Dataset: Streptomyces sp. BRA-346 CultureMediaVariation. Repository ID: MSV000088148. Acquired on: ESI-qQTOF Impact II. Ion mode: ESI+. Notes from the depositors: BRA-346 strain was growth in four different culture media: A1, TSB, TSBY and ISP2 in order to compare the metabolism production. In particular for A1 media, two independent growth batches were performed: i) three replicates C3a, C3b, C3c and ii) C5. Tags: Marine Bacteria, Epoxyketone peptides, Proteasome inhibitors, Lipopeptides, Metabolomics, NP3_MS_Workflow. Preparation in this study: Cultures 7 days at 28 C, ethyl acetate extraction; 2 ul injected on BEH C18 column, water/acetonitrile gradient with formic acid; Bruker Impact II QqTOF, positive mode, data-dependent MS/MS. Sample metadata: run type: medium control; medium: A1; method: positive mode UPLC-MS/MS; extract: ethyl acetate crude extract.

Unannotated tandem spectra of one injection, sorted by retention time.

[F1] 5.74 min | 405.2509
|mz|RA (%)|
|---:|---:|
|405.2531|19|
|332.1563|6|
|326.9459|4|
|325.9424|8|
|289.1432|4|
|288.1335|48|
|176.0728|8|
|170.9608|8|
|164.0690|6|
|154.9449|5|
|132.0444|89|
|101.1144|5|
|100.1122|100|
|72.0800|5|

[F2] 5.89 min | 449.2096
|mz|RA (%)|
|---:|---:|
|449.2105|19|
|333.0998|6|
|332.0951|84|
|164.0695|5|
|137.0625|7|
|135.0450|30|
|120.0458|49|
|100.1126|100|

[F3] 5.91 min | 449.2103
|mz|RA (%)|
|---:|---:|
|449.2118|17|
|333.1010|8|
|332.0946|66|
|227.1751|20|
|164.0714|8|
|137.0586|8|
|135.0449|19|
|120.0452|54|
|107.0483|6|
|100.1127|100|
|86.0976|4|

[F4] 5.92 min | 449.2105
|mz|RA (%)|
|---:|---:|
|449.2091|12|
|333.1035|9|
|332.0941|68|
|227.1734|7|
|164.0725|7|
|151.0403|6|
|137.0591|7|
|135.0453|16|
|121.0483|5|
|120.0447|51|
|100.1121|100|

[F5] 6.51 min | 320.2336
|mz|RA (%)|
|---:|---:|
|320.2327|62|
|276.1097|7|
|240.0873|9|
|239.0853|51|
|201.1953|7|
|194.0282|7|
|183.1854|8|
|176.0172|12|
|164.0708|17|
|148.0225|9|
|132.0444|64|
|120.0443|100|
|115.0324|47|
|111.0460|11|
|104.0484|12|
|100.1114|7|
|92.0502|6|
|88.0207|32|

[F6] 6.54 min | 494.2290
|mz|RA (%)|
|---:|---:|
|494.2300|16|
|421.1393|4|
|378.1178|14|
|377.1119|67|
|272.0906|9|
|228.1043|5|
|228.0663|48|
|120.0456|5|
|101.1172|6|
|100.1128|100|

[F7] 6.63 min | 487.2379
|mz|RA (%)|
|---:|---:|
|487.2367|8|
|280.1199|9|
|279.1169|100|
|206.0280|38|
|181.0337|7|
|162.0013|25|
|137.0070|10|
|120.0459|26|
|100.1123|84|
|72.0816|4|

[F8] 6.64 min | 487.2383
|mz|RA (%)|
|---:|---:|
|487.2449|14|
|370.1254|4|
|280.1214|11|
|279.1161|100|
|206.0280|44|
|162.0010|27|
|137.0065|8|
|120.0452|26|
|100.1124|100|

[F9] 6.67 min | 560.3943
|mz|RA (%)|
|---:|---:|
|560.3946|100|
|558.3809|8|
|398.3367|1|
|120.0450|1|
|100.1135|2|
|98.0967|1|

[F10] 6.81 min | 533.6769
|mz|RA (%)|
|---:|---:|
|333.0925|10|
|324.1343|5|
|191.0845|4|
|174.0577|9|
|162.0388|4|
|160.0429|100|
|114.0375|20|
|106.0654|34|

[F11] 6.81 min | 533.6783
|mz|RA (%)|
|---:|---:|
|333.0911|13|
|324.1380|11|
|201.0681|6|
|174.0575|6|
|173.0714|4|
|161.0456|7|
|160.0432|100|
|114.0378|19|
|106.0656|29|
|87.0267|4|

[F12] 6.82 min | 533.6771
|mz|RA (%)|
|---:|---:|
|333.0911|12|
|324.1389|10|
|259.0709|5|
|174.0581|6|
|161.0464|6|
|160.0433|100|
|114.0377|17|
|106.0657|33|

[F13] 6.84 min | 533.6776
|mz|RA (%)|
|---:|---:|
|333.0890|8|
|324.1381|5|
|201.0669|5|
|174.0588|7|
|173.0708|4|
|161.0471|6|
|160.0432|100|
|114.0379|18|
|106.0656|36|
|100.1124|4|

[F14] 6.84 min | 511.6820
|mz|RA (%)|
|---:|---:|
|333.0897|7|
|324.1403|6|
|236.0425|6|
|201.0671|6|
|175.0933|5|
|173.0715|5|
|160.0431|100|
|128.0546|7|
|120.0459|10|
|114.0376|20|
|106.0645|42|
|100.1112|9|
|87.0265|6|

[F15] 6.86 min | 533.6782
|mz|RA (%)|
|---:|---:|
|333.0922|9|
|201.0656|7|
|191.0853|5|
|185.0713|6|
|174.0585|10|
|173.0723|6|
|163.0872|4|
|162.0442|5|
|161.0458|7|
|160.0437|100|
|128.0512|4|
|120.0462|5|
|116.0709|4|
|114.0387|15|
|106.0661|51|
|100.1105|12|

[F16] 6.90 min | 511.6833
|mz|RA (%)|
|---:|---:|
|333.0936|7|
|259.0703|5|
|217.0597|5|
|213.0648|4|
|201.0685|6|
|191.0862|8|
|174.0569|10|
|173.0700|4|
|163.0881|6|
|161.0471|8|
|160.0428|100|
|150.0581|6|
|146.0606|6|
|114.0369|19|
|106.0657|46|
|87.0265|5|

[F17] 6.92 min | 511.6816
|mz|RA (%)|
|---:|---:|
|333.0917|9|
|324.1369|7|
|201.0660|6|
|174.0570|6|
|173.0713|5|
|161.0464|6|
|160.0431|100|
|146.0619|4|
|128.0515|5|
|114.0378|22|
|106.0654|31|
|100.1131|4|

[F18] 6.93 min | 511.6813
|mz|RA (%)|
|---:|---:|
|333.0902|9|
|324.1371|9|
|259.0705|5|
|201.0670|5|
|191.0845|5|
|174.0576|5|
|161.0455|5|
|160.0432|100|
|146.0605|4|
|114.0382|26|
|106.0656|42|

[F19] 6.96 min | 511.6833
|mz|RA (%)|
|---:|---:|
|333.0909|10|
|324.1382|8|
|213.0701|4|
|201.0680|7|
|174.0600|5|
|161.0468|5|
|160.0429|100|
|114.0377|19|
|107.0692|5|
|106.0655|40|
|100.1126|5|

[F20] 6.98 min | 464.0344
|mz|RA (%)|
|---:|---:|
|406.0306|8|
|405.0346|14|
|404.0314|100|
|403.0352|6|
|387.0205|5|
|386.0192|22|
|322.0585|16|
|280.1030|13|
|262.0940|24|
|180.0486|7|
|170.0281|7|
|168.9614|5|
|152.9668|28|
|150.9503|6|
|134.9564|32|
|133.9599|4|
|116.0545|14|
|79.0219|4|

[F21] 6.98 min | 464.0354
|mz|RA (%)|
|---:|---:|
|406.0303|11|
|405.0330|12|
|404.0314|100|
|403.0382|5|
|386.0207|27|
|322.0584|17|
|280.1025|12|
|262.0912|16|
|180.0464|6|
|170.0273|8|
|168.9625|10|
|152.9665|26|
|134.9563|42|
|133.9601|6|
|116.0536|9|

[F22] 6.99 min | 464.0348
|mz|RA (%)|
|---:|---:|
|406.0308|10|
|405.0332|11|
|404.0321|100|
|403.0381|10|
|386.0215|27|
|322.0593|20|
|280.1027|15|
|262.0937|17|
|184.0781|4|
|180.0468|9|
|170.0277|6|
|168.9620|5|
|152.9670|24|
|134.9565|45|
|133.9606|5|
|116.0535|13|

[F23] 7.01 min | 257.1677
|mz|RA (%)|
|---:|---:|
|257.1674|100|
|196.9548|4|
|176.0921|3|
|175.0884|28|
|152.9659|9|
|134.9566|6|
|121.0629|4|
|93.0122|28|
|83.0849|5|
|75.0005|3|

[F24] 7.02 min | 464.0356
|mz|RA (%)|
|---:|---:|
|406.0292|9|
|405.0320|13|
|404.0312|100|
|403.0350|9|
|387.0269|5|
|386.0203|27|
|322.0583|20|
|280.1016|23|
|262.0919|16|
|184.0796|4|
|180.0482|10|
|170.0253|9|
|168.9615|8|
|152.9666|26|
|150.9531|4|
|134.9564|44|
|120.0446|5|
|116.0529|18|

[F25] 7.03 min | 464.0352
|mz|RA (%)|
|---:|---:|
|427.0492|5|
|406.0273|11|
|405.0344|14|
|404.0311|100|
|403.0353|6|
|386.0194|18|
|322.0597|19|
|280.1013|24|
|262.0929|19|
|180.0487|8|
|172.1176|6|
|170.0276|8|
|168.9627|9|
|152.9665|31|
|150.9501|5|
|134.9569|35|
|116.0532|18|
|100.1126|6|

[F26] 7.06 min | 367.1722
|mz|RA (%)|
|---:|---:|
|290.1569|5|
|289.1566|100|
|207.0812|11|
|160.0473|7|
|125.1064|7|
|125.0022|39|
|120.0470|4|
|110.0573|5|
|83.0864|8|
|79.0214|10|

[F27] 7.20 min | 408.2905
|mz|RA (%)|
|---:|---:|
|408.2889|100|
|173.0614|2|
|157.1058|2|
|143.0597|3|
|136.0756|31|
|120.0432|2|
|100.1125|13|

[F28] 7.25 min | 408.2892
|mz|RA (%)|
|---:|---:|
|408.2896|100|
|292.0997|6|
|215.1317|4|
|164.0726|5|
|120.0447|9|
|117.0723|11|
|100.1132|26|
|96.0447|3|

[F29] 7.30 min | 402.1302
|mz|RA (%)|
|---:|---:|
|402.1302|28|
|329.0403|15|
|324.9471|8|
|286.0177|6|
|285.0145|48|
|224.0399|11|
|170.9580|15|
|163.0634|14|
|152.9479|6|
|119.0370|25|
|100.1125|100|

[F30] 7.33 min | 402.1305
|mz|RA (%)|
|---:|---:|
|402.1292|12|
|329.0371|9|
|324.9470|30|
|323.9091|8|
|286.0188|7|
|285.0142|33|
|264.9460|7|
|264.9107|5|
|230.9615|6|
|224.0380|7|
|170.9570|46|
|169.9584|6|
|163.0659|10|
|152.9474|28|
|151.9504|5|
|119.0377|16|
|118.1247|6|
|100.1126|100|

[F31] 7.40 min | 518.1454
|mz|RA (%)|
|---:|---:|
|518.1436|92|
|501.1382|22|
|500.1330|100|
|423.1090|8|
|383.1166|8|
|382.1091|10|
|380.0916|8|
|354.1160|7|
|353.1006|7|
|258.0771|8|
|254.0809|31|
|167.0711|10|
|164.0712|5|
|160.0454|8|
|120.0439|9|
|100.1125|22|

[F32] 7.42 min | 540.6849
|mz|RA (%)|
|---:|---:|
|333.0905|14|
|259.0698|6|
|249.0915|5|
|201.0662|7|
|173.0704|5|
|162.0388|4|
|161.0460|5|
|160.0432|100|
|114.0376|19|
|106.0656|31|

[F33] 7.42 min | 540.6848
|mz|RA (%)|
|---:|---:|
|333.0903|11|
|259.0727|5|
|201.0658|6|
|162.0376|5|
|161.0455|7|
|160.0429|100|
|114.0373|19|
|106.0654|26|

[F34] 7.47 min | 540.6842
|mz|RA (%)|
|---:|---:|
|333.0897|11|
|259.0709|5|
|201.0662|7|
|173.0706|6|
|161.0459|5|
|160.0431|100|
|114.0376|18|
|106.0654|29|

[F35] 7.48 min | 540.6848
|mz|RA (%)|
|---:|---:|
|333.0909|14|
|259.0710|6|
|201.0665|7|
|161.0470|5|
|160.0431|100|
|114.0374|17|
|106.0657|29|

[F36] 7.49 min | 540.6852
|mz|RA (%)|
|---:|---:|
|333.0900|15|
|259.0713|4|
|201.0662|7|
|161.0457|6|
|160.0430|100|
|114.0377|17|
|106.0654|29|

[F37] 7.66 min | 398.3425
|mz|RA (%)|
|---:|---:|
|398.3422|100|
|98.0969|12|

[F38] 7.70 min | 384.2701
|mz|RA (%)|
|---:|---:|
|384.2678|8|
|347.7314|10|
|326.2129|8|
|325.7122|21|
|164.0708|11|
|150.0562|4|
|146.0591|7|
|120.0446|21|
|101.1154|5|
|100.1125|100|
|72.0806|5|

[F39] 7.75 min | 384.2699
|mz|RA (%)|
|---:|---:|
|384.2704|8|
|348.2233|8|
|326.2146|5|
|325.7126|15|
|246.1479|7|
|172.9942|9|
|164.0701|13|
|154.9855|7|
|146.0607|9|
|120.0454|23|
|100.1125|100|

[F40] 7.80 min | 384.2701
|mz|RA (%)|
|---:|---:|
|384.2698|20|
|348.2268|10|
|347.7250|22|
|326.2141|17|
|325.7122|41|
|246.1489|5|
|220.1337|11|
|190.0859|4|
|164.0716|14|
|160.1229|8|
|150.0556|8|
|146.0606|13|
|120.0453|19|
|101.1155|4|
|100.1126|100|

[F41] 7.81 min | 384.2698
|mz|RA (%)|
|---:|---:|
|384.2699|20|
|348.2265|10|
|347.7245|19|
|326.2134|16|
|325.7115|35|
|311.1807|6|
|220.1330|12|
|202.1226|7|
|190.0862|4|
|164.0710|11|
|160.1233|6|
|150.0552|10|
|146.0604|12|
|120.0451|21|
|100.1126|100|

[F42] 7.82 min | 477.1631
|mz|RA (%)|
|---:|---:|
|333.0918|5|
|173.0702|6|
|169.0750|5|
|161.0443|5|
|160.0432|100|
|115.0413|5|
|114.0379|29|
|106.0656|32|

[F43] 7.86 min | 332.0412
|mz|RA (%)|
|---:|---:|
|314.0314|5|
|290.0300|29|
|273.0233|4|
|272.0196|55|
|147.0444|45|
|106.0372|5|
|105.0338|100|

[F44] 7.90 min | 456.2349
|mz|RA (%)|
|---:|---:|
|285.1194|7|
|284.1180|75|
|283.1106|100|
|267.1156|8|
|236.1518|48|
|211.0269|4|
|210.0216|23|
|174.1311|12|
|165.9965|14|
|163.0628|37|
|100.1124|80|

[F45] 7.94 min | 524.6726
|mz|RA (%)|
|---:|---:|
|333.0910|10|
|259.0716|5|
|201.0654|4|
|173.0712|6|
|161.0466|6|
|160.0431|100|
|114.0382|28|
|106.0657|28|

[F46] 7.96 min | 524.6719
|mz|RA (%)|
|---:|---:|
|333.0905|11|
|201.0655|4|
|162.0392|4|
|161.0462|6|
|160.0431|100|
|114.0376|20|
|106.0654|26|

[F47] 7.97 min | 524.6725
|mz|RA (%)|
|---:|---:|
|333.0898|12|
|173.0713|4|
|161.0452|6|
|160.0430|100|
|114.0375|17|
|106.0656|24|

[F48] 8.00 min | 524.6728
|mz|RA (%)|
|---:|---:|
|333.0932|4|
|173.0722|4|
|162.0390|5|
|161.0414|6|
|160.0434|100|
|146.0620|5|
|114.0374|18|
|106.0652|25|

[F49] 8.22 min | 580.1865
|mz|RA (%)|
|---:|---:|
|580.1868|19|
|421.1510|12|
|334.0930|12|
|333.0907|100|
|332.1036|18|
|305.1111|9|
|304.1084|58|
|259.0714|22|
|249.0905|60|
|217.0615|61|
|213.0659|18|
|201.0658|16|
|200.0374|10|
|199.0504|30|
|189.0667|25|
|173.0710|23|
|160.0431|17|
|143.0615|17|

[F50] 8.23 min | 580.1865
|mz|RA (%)|
|---:|---:|
|580.1859|20|
|548.1592|8|
|421.1499|13|
|334.0928|14|
|333.0905|100|
|332.1026|23|
|305.1102|8|
|304.1082|59|
|259.0712|18|
|249.0903|58|
|217.0614|52|
|213.0661|17|
|201.0654|16|
|199.0500|23|
|189.0666|21|
|173.0712|17|
|160.0430|15|
|143.0616|12|

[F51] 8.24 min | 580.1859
|mz|RA (%)|
|---:|---:|
|580.1864|22|
|548.1588|9|
|421.1512|11|
|334.0953|14|
|333.0909|100|
|332.1028|23|
|305.1107|9|
|304.1083|56|
|259.0714|16|
|249.0902|53|
|217.0616|57|
|213.0653|16|
|201.0664|17|
|199.0507|20|
|189.0662|23|
|173.0711|18|
|160.0424|19|
|143.0623|11|

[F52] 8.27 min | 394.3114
|mz|RA (%)|
|---:|---:|
|394.3101|100|
|133.1039|4|
|98.0967|25|

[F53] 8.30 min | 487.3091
|mz|RA (%)|
|---:|---:|
|374.2765|13|
|373.2733|66|
|356.2658|18|
|355.2632|100|
|213.1652|5|
|147.1171|4|
|79.0218|97|

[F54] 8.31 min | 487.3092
|mz|RA (%)|
|---:|---:|
|374.2764|16|
|373.2735|55|
|356.2661|16|
|355.2626|88|
|213.1642|5|
|145.1011|5|
|79.0214|100|

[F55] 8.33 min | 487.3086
|mz|RA (%)|
|---:|---:|
|374.2781|10|
|373.2730|42|
|356.2660|9|
|355.2630|71|
|100.1113|9|
|95.0865|5|
|79.0220|100|

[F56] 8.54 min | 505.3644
|mz|RA (%)|
|---:|---:|
|505.3669|22|
|415.2701|5|
|388.2519|11|
|249.1674|8|
|248.1651|100|
|230.1570|9|
|150.0568|8|
|120.0453|19|
|101.1136|6|
|100.1128|49|

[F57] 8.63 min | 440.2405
|mz|RA (%)|
|---:|---:|
|440.2414|18|
|363.1260|6|
|323.1261|12|
|236.1521|12|
|204.0875|22|
|185.0102|6|
|163.0650|13|
|100.1122|100|

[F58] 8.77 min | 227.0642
|mz|RA (%)|
|---:|---:|
|227.0629|100|
|124.0201|11|
|105.0455|7|
|92.0494|4|
|80.0493|8|

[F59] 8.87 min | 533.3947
|mz|RA (%)|
|---:|---:|
|533.3925|91|
|460.3042|6|
|417.2821|12|
|416.2793|72|
|261.1314|5|
|260.1280|70|
|248.1648|13|
|242.1150|4|
|120.0440|25|
|100.1125|100|

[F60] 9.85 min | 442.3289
|mz|RA (%)|
|---:|---:|
|237.2325|17|
|173.1196|8|
|172.1159|100|
|155.1550|11|
|116.0534|25|
